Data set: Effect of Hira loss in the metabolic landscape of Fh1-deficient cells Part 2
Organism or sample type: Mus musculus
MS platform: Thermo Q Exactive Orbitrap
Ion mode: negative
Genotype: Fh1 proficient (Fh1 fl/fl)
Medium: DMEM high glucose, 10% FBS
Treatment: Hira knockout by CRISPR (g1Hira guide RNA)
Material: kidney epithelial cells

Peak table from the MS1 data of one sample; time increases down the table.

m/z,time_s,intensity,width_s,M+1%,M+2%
80.917,1270,1.9e5,28,-,-
235.122,1271,1.9e5,24,19,-
250.948,1276,8.1e4,102,-,-
146.966,1277,1.0e5,33,-,-
254.919,1277,8.4e4,84,-,-
96.970,1279,9.4e5,40,-,-
140.919,1281,1.5e5,166,-,-
80.917,1282,2.3e5,6,-,-
106.041,1284,1.2e5,15,-,-
98.025,1285,7.7e5,20,-,-
85.030,1285,4.7e5,23,-,-
80.965,1285,2.8e5,43,-,-
142.051,1285,8.8e4,9,-,-
78.919,1290,2.0e5,65,-,-
142.917,1290,1.6e5,145,-,-
80.917,1291,2.2e5,40,-,-
73.030,1293,6.7e5,14,-,-
98.025,1298,7.4e5,18,-,-
73.030,1298,7.3e5,14,-,-
117.019,1299,5.5e5,38,-,-
84.009,1299,4.5e5,51,-,-
112.052,1305,3.0e5,96,-,-
87.009,1307,4.3e5,32,-,-
75.009,1307,2.3e5,8,-,-
91.040,1313,3.0e5,65,-,-
80.965,1313,2.5e5,11,-,-
98.025,1315,7.1e5,5,-,-
75.009,1315,2.1e5,9,-,-
85.030,1318,4.7e5,10,-,-
96.970,1319,8.5e5,8,-,-
84.009,1322,4.7e5,18,-,-
98.025,1324,7.1e5,13,-,-
96.970,1331,7.9e5,24,-,-
87.009,1332,4.0e5,25,-,-
142.051,1333,1.1e5,18,-,-
75.009,1336,2.2e5,27,-,-
112.052,1337,3.4e5,36,-,-
96.009,1337,3.1e5,143,-,-
118.051,1338,1.9e5,209,-,-
84.009,1340,5.0e5,13,5,-
